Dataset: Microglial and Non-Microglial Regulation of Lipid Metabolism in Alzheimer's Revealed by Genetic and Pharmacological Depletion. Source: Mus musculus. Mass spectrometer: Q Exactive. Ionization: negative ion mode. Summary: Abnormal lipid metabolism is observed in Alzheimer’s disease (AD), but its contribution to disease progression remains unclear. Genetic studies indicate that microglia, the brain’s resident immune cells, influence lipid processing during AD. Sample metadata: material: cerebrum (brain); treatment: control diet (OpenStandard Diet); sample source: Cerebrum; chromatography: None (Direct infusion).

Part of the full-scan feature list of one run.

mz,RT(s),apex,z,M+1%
735.476,171,7.1e4,2,65
760.484,171,6.8e4,2,100
812.539,171,6.6e4,-,-
610.449,171,6.0e4,-,-
769.531,171,5.7e4,-,-
723.476,171,5.3e4,-,-
747.977,171,5.2e4,-,-
737.994,176,1.3e5,2,87
736.985,176,9.1e4,-,-
758.931,176,8.4e4,-,-
780.516,176,8.3e4,-,-
693.442,176,8.1e4,-,-
760.484,176,7.9e4,-,-
601.950,176,7.7e4,-,-
773.490,176,7.0e4,-,-
617.944,176,6.9e4,-,-
800.930,176,5.9e4,-,-
772.483,176,5.1e4,-,-
559.951,177,3.5e5,-,-
642.943,177,3.2e5,-,-
592.946,177,2.8e5,1,9
609.947,177,2.7e5,-,-
619.413,177,2.6e5,2,76
692.940,177,2.4e5,-,-
659.944,177,2.4e5,-,-
775.932,177,2.0e5,-,-
742.937,177,1.9e5,-,-
792.933,177,1.8e5,-,-
842.930,177,1.6e5,-,-
825.929,177,1.5e5,-,-
709.941,177,1.4e5,-,-
892.926,177,1.3e5,-,-
875.925,177,1.2e5,-,-
625.941,177,1.2e5,-,-
608.950,177,1.2e5,-,-
626.948,177,1.2e5,-,-
759.937,177,1.1e5,-,-
858.924,177,1.0e5,-,-
558.953,177,1.0e5,-,-
857.465,177,9.7e4,-,-
575.945,177,9.2e4,-,-
643.445,177,9.1e4,-,-
560.452,177,8.8e4,-,-
590.949,177,8.7e4,-,-
739.000,177,8.4e4,2,67
748.985,177,7.9e4,-,-
610.449,177,7.6e4,-,-
735.476,177,7.4e4,-,-
567.948,177,7.3e4,-,-
840.562,177,6.9e4,-,-
890.929,177,6.6e4,-,-
680.954,177,6.6e4,-,-
573.289,177,6.5e4,-,-
684.942,177,6.5e4,-,-
600.254,177,6.4e4,-,-
874.928,177,5.7e4,-,-
793.435,177,5.7e4,-,-
728.009,177,5.5e4,-,-
924.926,177,5.2e4,-,-
725.935,178,1.7e5,1,43
675.938,178,1.6e5,1,51
719.467,178,1.4e5,-,-
587.305,178,1.3e5,-,-
925.922,178,9.4e4,-,-
910.935,178,7.9e4,-,-
751.000,178,6.6e4,-,-
726.499,178,6.6e4,-,-
810.942,178,6.5e4,-,-
708.935,178,6.5e4,-,-
741.940,178,6.4e4,-,-
623.295,178,6.4e4,-,-
776.435,178,6.0e4,-,-
743.438,178,5.8e4,-,-
767.935,178,5.8e4,-,-
747.977,178,5.5e4,-,-
824.934,178,5.4e4,-,-
764.521,178,5.3e4,-,-
826.431,178,5.2e4,-,-
833.550,178,5.1e4,-,-
769.531,178,5.1e4,-,-
593.448,178,5.8e4,2,42
717.938,179,6.6e4,-,-
725.490,179,5.2e4,-,-
575.955,179,5.2e4,-,-
726.437,179,5.1e4,-,-
726.369,182,3.1e5,1,34
926.930,182,1.8e5,1,23
936.934,182,1.6e5,-,-
921.847,182,1.4e5,-,-
887.845,182,1.4e5,-,-
972.831,182,1.1e5,-,-
878.600,182,1.1e5,1,56
878.494,182,1.0e5,-,-
958.916,182,9.3e4,-,-
876.933,182,9.1e4,-,-
908.920,182,9.0e4,-,-
641.945,182,8.5e4,-,-
748.483,182,8.3e4,-,-
658.379,182,8.2e4,-,-
904.945,182,8.1e4,-,-
968.940,182,8.0e4,-,-
776.939,182,7.8e4,-,-
634.946,182,7.8e4,-,-
805.576,182,6.9e4,-,-
988.840,182,6.8e4,-,-
603.321,182,6.7e4,-,-
735.977,182,6.6e4,2,107
975.918,182,6.3e4,-,-
807.498,182,5.9e4,-,-
551.188,182,5.8e4,-,-
794.947,182,5.7e4,2,70
574.313,182,5.5e4,-,-
996.971,182,5.4e4,-,-
804.952,182,5.3e4,-,-
571.346,182,5.2e4,-,-
834.526,183,5.9e6,1,53
678.432,183,5.8e6,1,37
885.546,183,2.9e6,1,48
788.541,183,1.6e6,1,48
693.468,183,1.4e6,1,40
778.511,183,8.9e5,1,44
708.435,183,7.7e5,1,40
888.620,183,6.8e5,1,59
686.473,183,6.0e5,1,46
857.515,183,5.9e5,1,51
786.526,183,5.9e5,1,48
883.530,183,5.2e5,1,46
810.526,183,4.6e5,1,57
838.556,183,4.6e5,1,52
578.272,183,3.1e5,1,32
744.479,183,2.8e5,1,50
848.541,183,2.8e5,1,55
794.544,183,2.7e5,1,51
747.515,183,2.7e5,1,37
760.510,183,2.4e5,1,51
766.536,183,2.3e5,-,-
591.400,183,2.3e5,-,-
852.839,183,1.9e5,1,18
824.542,183,1.9e5,1,52
882.526,183,1.8e5,-,-
673.479,183,1.4e5,1,36
768.528,183,1.4e5,-,-
774.542,183,1.3e5,1,76
973.780,183,1.3e5,1,62
709.368,183,1.2e5,-,-
909.546,183,1.2e5,1,55
746.510,183,1.2e5,-,-
669.456,183,1.2e5,1,42
816.573,183,1.2e5,1,53
832.546,183,1.2e5,-,-
881.515,183,1.2e5,-,-
608.283,183,1.1e5,1,33
701.510,183,1.0e5,1,42
906.631,183,1.0e5,1,59
904.615,183,1.0e5,1,52
720.515,183,9.7e4,3,67
833.514,183,9.6e4,-,-
788.972,183,9.4e4,-,-
750.541,183,9.4e4,1,48
863.562,183,9.4e4,1,41
976.926,183,9.3e4,-,-
749.491,183,8.9e4,2,115
820.510,183,8.7e4,1,55
865.499,183,8.7e4,1,43
804.515,183,8.2e4,-,-
941.801,183,8.1e4,1,66
620.416,183,8.1e4,-,-
667.941,183,8.0e4,-,-
862.605,183,8.0e4,1,52
808.547,183,7.8e4,1,49
724.483,183,7.8e4,2,92
658.948,183,7.4e4,-,-
708.944,183,7.1e4,-,-
719.397,183,6.9e4,-,-
772.525,183,6.7e4,-,-
722.450,183,6.7e4,1,55
600.510,183,6.7e4,1,48
660.446,183,6.6e4,2,70
816.529,183,6.4e4,1,63
769.499,183,6.2e4,-,-
723.494,183,6.1e4,-,-
784.546,183,6.0e4,-,-
802.557,183,5.9e4,1,47
806.543,183,5.6e4,1,57
860.589,183,5.6e4,-,-
739.378,183,5.5e4,1,44
770.526,183,5.5e4,-,-
742.536,183,5.5e4,-,-
844.560,183,5.4e4,-,-
722.511,183,5.2e4,1,52
962.970,183,5.1e4,-,-
870.943,183,1.3e5,-,-
938.829,183,1.1e5,-,-
808.511,183,9.8e4,-,-
738.499,183,9.8e4,-,-
761.491,183,9.8e4,2,74
942.922,183,9.6e4,-,-
584.949,183,9.0e4,-,-
726.541,183,9.0e4,1,35
808.927,183,8.8e4,1,74
918.831,183,8.7e4,-,-
737.491,183,8.6e4,-,-
773.530,183,8.1e4,1,47
791.936,183,7.4e4,-,-
814.558,183,7.0e4,-,-
585.362,183,6.6e4,-,-
941.919,183,6.3e4,-,-
891.925,183,6.0e4,-,-
757.383,183,5.4e4,-,-
724.942,183,5.2e4,-,-
773.992,183,5.2e4,-,-
971.940,183,5.1e4,-,-
812.541,185,5.8e4,-,-
890.636,193,9.9e4,-,-
739.001,193,6.5e4,-,-
862.605,193,5.7e4,-,-
906.631,194,6.7e4,-,-
619.915,196,1.4e5,-,-
608.950,196,1.1e5,-,-
808.927,196,8.8e4,1,66
567.948,196,7.4e4,-,-
748.483,196,7.0e4,2,64
743.439,196,6.8e4,-,-
737.491,196,6.5e4,-,-
693.442,196,6.2e4,-,-
776.434,196,5.6e4,-,-
710.444,196,5.5e4,-,-
751.000,196,5.5e4,-,-
735.476,196,5.4e4,-,-
578.272,197,3.1e5,1,32
619.413,197,1.7e5,1,33
608.283,197,1.1e5,-,-
736.483,197,6.1e4,2,83
891.640,197,6.0e4,-,-
750.498,197,6.0e4,-,-
812.541,197,5.6e4,-,-
747.977,197,5.3e4,-,-
578.272,203,2.5e5,1,29
749.993,203,6.0e4,-,-
737.491,203,5.4e4,-,-
888.620,211,5.5e5,1,46
578.272,211,3.4e5,1,30
608.283,211,1.2e5,1,36
906.631,211,8.0e4,1,58
790.549,211,7.3e4,-,-
722.450,211,6.8e4,-,-
749.993,211,6.4e4,2,90
761.993,211,6.1e4,-,-
737.491,211,6.1e4,-,-
736.483,211,5.4e4,-,-
739.001,211,5.3e4,-,-
720.516,211,5.1e4,-,-
686.474,213,3.4e5,-,-
889.624,213,2.1e5,-,-
591.400,213,1.5e5,-,-
766.536,213,1.1e5,1,47
849.544,213,8.1e4,-,-
579.276,213,7.8e4,-,-
878.600,213,7.1e4,-,-
749.491,213,6.9e4,2,76
701.510,213,6.5e4,1,49
906.631,213,6.2e4,-,-
780.516,213,5.3e4,-,-
834.526,220,3.4e6,1,55
885.546,220,1.7e6,1,56
788.542,220,9.1e5,1,46
693.468,220,8.0e5,1,41
778.511,220,6.2e5,1,39
708.435,220,4.6e5,1,44
888.620,220,4.5e5,1,52
786.526,220,3.4e5,1,47
883.531,220,3.2e5,1,57
810.526,220,3.0e5,-,-
578.272,220,3.0e5,1,33
838.557,220,2.6e5,1,58
858.518,220,2.0e5,1,29
744.479,220,1.9e5,-,-
848.541,220,1.7e5,-,-
794.544,220,1.7e5,1,43
747.515,220,1.6e5,1,32
675.938,220,1.6e5,1,53
760.510,220,1.4e5,1,54
619.413,220,1.3e5,2,83
824.541,220,1.1e5,1,58
608.283,220,1.0e5,1,32
832.511,220,9.7e4,1,60
673.479,220,9.2e4,1,42
878.600,220,9.2e4,1,39
768.528,220,8.5e4,1,39
909.546,220,8.3e4,-,-
749.490,220,7.8e4,2,62
808.927,220,7.4e4,-,-
906.631,220,7.2e4,1,54
761.491,220,7.1e4,2,82
816.573,220,7.0e4,1,52
904.615,220,7.0e4,1,55
881.515,220,6.8e4,-,-
791.936,220,6.8e4,-,-
832.546,220,6.5e4,-,-
975.918,220,6.5e4,-,-
804.515,220,6.1e4,1,45
722.450,220,5.9e4,1,31
820.510,220,5.7e4,-,-
711.435,220,5.4e4,-,-
726.437,221,5.2e4,-,-
578.273,227,4.0e5,1,27
889.624,227,2.4e5,1,45
619.414,227,1.8e5,2,55
794.544,227,1.7e5,-,-
811.529,227,1.5e5,-,-
839.560,227,1.5e5,-,-
608.283,227,1.2e5,1,34
973.781,227,8.2e4,-,-
878.600,227,7.9e4,-,-
904.616,227,7.2e4,1,50
761.514,227,7.2e4,-,-
610.449,227,6.9e4,-,-
722.450,227,6.7e4,-,-
735.476,227,6.6e4,1,59
701.510,227,6.4e4,1,50
941.918,227,6.4e4,-,-
695.475,227,6.3e4,-,-
747.476,227,6.3e4,2,64
776.435,227,6.2e4,-,-
724.484,227,6.0e4,1,57
720.516,227,6.0e4,-,-
820.510,227,6.0e4,-,-
888.555,227,5.9e4,-,-
575.955,227,5.8e4,-,-
774.936,227,5.8e4,-,-
804.515,227,5.6e4,-,-
808.547,227,5.6e4,-,-
862.606,227,5.5e4,1,55
775.546,227,5.4e4,-,-
693.443,229,6.3e4,-,-
708.935,232,5.7e4,-,-
886.550,233,7.6e5,-,-
888.620,233,3.7e5,-,-
694.471,233,2.9e5,-,-
578.272,233,2.8e5,1,26
779.515,233,2.3e5,1,18
709.438,233,2.0e5,2,98
675.938,233,2.0e5,1,53
710.430,233,1.3e5,1,46
575.945,233,1.2e5,-,-
808.928,233,1.0e5,-,-
608.283,233,9.0e4,-,-
938.829,233,8.6e4,-,-
660.446,233,8.6e4,-,-
904.615,233,7.8e4,-,-
768.528,233,7.7e4,-,-
634.946,233,7.0e4,-,-
909.546,233,6.7e4,-,-
722.450,233,6.0e4,-,-
906.632,233,5.8e4,1,46
934.940,233,5.1e4,-,-
742.937,234,2.7e5,-,-
659.944,234,2.7e5,-,-
725.935,234,2.4e5,-,-
792.933,234,2.1e5,1,8
625.941,234,1.9e5,-,-
875.925,234,1.5e5,-,-
858.924,234,1.4e5,1,36
958.917,234,1.2e5,-,-
560.452,234,8.8e4,-,-
617.944,234,8.2e4,-,-
968.941,234,7.0e4,-,-
800.930,234,6.9e4,-,-
891.924,234,6.8e4,-,-
676.440,234,6.1e4,1,42
893.427,234,5.9e4,-,-
876.427,234,5.8e4,-,-
959.420,234,5.7e4,-,-
767.935,234,5.4e4,-,-
890.636,236,1.0e5,-,-
749.491,236,5.5e4,-,-
